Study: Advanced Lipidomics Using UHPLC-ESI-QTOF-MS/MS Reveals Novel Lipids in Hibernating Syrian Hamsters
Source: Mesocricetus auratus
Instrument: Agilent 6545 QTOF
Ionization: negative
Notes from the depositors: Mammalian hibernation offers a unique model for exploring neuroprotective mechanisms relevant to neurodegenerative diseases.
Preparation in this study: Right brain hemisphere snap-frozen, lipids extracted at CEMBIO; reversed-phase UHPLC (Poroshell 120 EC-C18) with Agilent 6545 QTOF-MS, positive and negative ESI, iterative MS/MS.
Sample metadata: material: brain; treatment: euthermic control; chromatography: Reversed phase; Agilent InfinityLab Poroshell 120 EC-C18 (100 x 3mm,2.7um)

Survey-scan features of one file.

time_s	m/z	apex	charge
395	992.532	8.4e2	1
395	788.525	8.2e2	1
396	888.552	5.0e3	1
396	848.555	2.6e3	-
396	759.497	1.7e3	-
396	661.438	7.5e2	-
396	843.538	9.3e2	1
397	625.461	2.7e3	1
397	803.524	1.6e3	1
397	688.456	9.7e2	-
397	711.481	9.1e2	-
397	867.537	7.4e2	-
398	156.942	1.2e3	-
399	874.570	1.4e3	1
400	736.491	5.5e3	1
401	818.494	1.2e3	-
401	836.522	1.1e3	1
401	446.961	9.6e2	-
402	709.480	5.2e3	1
402	773.532	2.3e3	1
402	793.513	1.9e3	1
403	102.965	1.2e3	-
404	869.554	2.7e3	1
404	868.510	1.0e3	-
405	786.507	4.6e3	1
405	700.528	1.2e3	1
405	891.520	8.4e2	1
406	228.938	2.0e3	-
406	859.533	7.6e2	1
407	809.517	5.4e3	1
407	824.555	2.4e3	1
407	760.493	1.2e3	1
408	167.975	1.4e3	-
408	200.892	7.9e2	-
409	139.022	7.3e2	-
409	468.281	1.6e3	-
409	439.320	1.3e3	1
409	188.960	8.9e2	-
409	633.012	7.5e2	-
410	864.574	1.3e3	1
410	102.974	1.1e3	-
410	169.983	9.7e2	-
411	735.496	3.6e3	-
411	832.560	3.4e3	1
411	885.549	1.5e3	1
412	779.523	2.7e3	1
412	146.966	1.7e3	-
412	843.529	1.1e3	1
412	819.529	1.0e3	1
413	685.480	8.8e2	1
414	185.945	7.7e2	-
415	143.991	1.9e3	-
415	917.536	1.5e3	1
415	999.539	9.9e2	1
417	858.576	2.5e3	1
417	172.829	1.2e3	-
418	991.552	9.1e2	1
419	717.008	8.3e2	-
420	762.507	1.8e3	1
420	790.538	1.3e3	-
421	551.012	9.2e2	-
422	496.438	8.0e2	1
422	809.510	2.8e3	-
422	890.563	1.0e3	1
423	721.502	3.0e3	1
423	101.966	1.9e3	-
425	571.468	1.3e3	1
425	568.494	4.3e3	1
425	116.972	1.3e3	-
426	797.532	1.0e3	1
427	544.449	7.3e2	-
427	943.550	9.7e2	-
428	468.281	2.9e3	-
428	253.216	9.0e2	-
429	467.410	2.6e3	-
429	227.200	2.0e3	-
429	213.058	1.6e3	-
429	787.575	8.2e2	-
429	843.583	4.9e3	1
429	925.586	2.3e3	-
429	834.574	9.6e2	-
430	459.326	5.1e3	1
430	497.359	2.3e3	-
430	1075.537	1.0e3	1
430	403.264	8.8e2	-
431	1131.558	3.6e3	1
431	993.538	1.8e3	1
431	1007.589	1.2e3	-
431	926.589	1.2e3	-
431	943.509	8.3e2	-
431	186.113	7.4e2	-
431	1213.561	1.6e3	1
431	1071.536	1.3e3	1
431	653.498	8.8e2	-
431	1295.566	7.4e2	1
432	134.894	9.7e2	-
432	699.478	8.7e2	-
432	829.520	3.2e3	1
432	911.523	1.8e3	1
433	481.323	4.5e3	1
433	737.536	7.4e2	-
433	580.395	4.4e3	-
433	523.330	2.0e3	-
433	884.591	1.4e3	-
434	810.528	2.9e3	1
434	508.356	1.8e3	-
434	818.532	1.7e3	1
434	492.969	1.0e3	-
434	849.527	1.0e3	1
434	150.999	9.7e2	-
434	341.198	8.3e2	-
434	863.570	7.8e2	-
434	795.517	7.6e2	-
434	319.231	4.1e3	-
434	659.466	3.9e3	1
434	265.147	3.1e3	1
434	774.515	1.8e3	-
434	533.359	1.3e3	1
434	561.350	1.1e3	-
434	139.007	8.0e2	-
434	394.376	7.7e2	-
435	499.356	6.3e3	1
435	764.544	5.8e3	1
435	1102.519	5.3e3	1
435	123.968	4.7e3	-
435	1184.520	3.0e3	1
435	933.547	2.6e3	1
435	452.356	2.4e3	-
435	581.393	1.9e3	-
435	521.368	1.7e3	-
435	383.174	9.9e2	-
435	1290.467	8.2e2	1
435	537.342	8.2e2	-
435	932.548	7.9e2	-
435	489.315	7.6e2	-
435	632.448	7.3e2	-
435	151.995	5.5e3	-
435	743.501	3.3e3	1
435	806.576	1.6e3	1
435	954.487	1.5e3	1
435	172.998	1.3e3	-
435	846.547	1.2e3	-
435	126.058	1.1e3	-
435	1126.460	1.1e3	1
435	786.571	1.0e3	-
435	485.272	9.5e2	-
435	120.924	9.0e2	-
435	735.497	7.6e2	-
436	803.563	4.0e3	1
436	826.582	3.8e3	1
436	297.152	3.5e3	1
436	119.924	3.5e3	-
436	127.054	3.1e3	-
436	124.966	2.8e3	-
436	498.359	2.5e3	-
436	1044.458	1.8e3	1
436	1266.523	1.6e3	1
436	878.492	1.3e3	-
436	1208.463	1.1e3	1
436	1308.512	1.1e3	-
436	489.376	9.7e2	-
436	628.284	9.6e2	-
436	320.234	8.1e2	-
436	535.340	8.0e2	-
436	507.354	4.8e3	-
436	740.567	3.5e3	1
436	776.540	3.2e3	1
436	309.173	1.6e3	-
436	825.583	1.1e3	-
436	509.354	9.0e2	-
437	911.564	4.0e3	1
437	1022.522	1.9e3	1
437	859.520	1.8e3	-
437	1226.509	1.0e3	1
437	976.467	9.9e2	1
437	327.182	8.9e2	-
437	133.013	8.3e2	-
437	524.333	8.0e2	-
437	466.309	4.2e3	-
437	293.175	3.7e3	-
437	419.302	1.6e3	-
437	922.522	1.3e3	1
437	896.502	1.1e3	-
437	1028.503	9.3e2	-
437	947.504	7.8e2	-
437	919.505	7.6e2	-
438	393.373	2.3e3	-
438	872.484	9.2e2	1
438	879.495	9.0e2	-
438	847.550	8.1e2	1
438	800.588	7.7e2	-
438	864.498	3.3e3	1
438	710.287	9.5e2	-
438	522.370	7.9e2	-
438	978.503	7.9e2	1
438	792.289	7.7e2	-
439	832.548	2.5e3	1
439	732.268	1.2e3	-
439	496.363	1.2e3	-
439	650.265	1.0e3	-
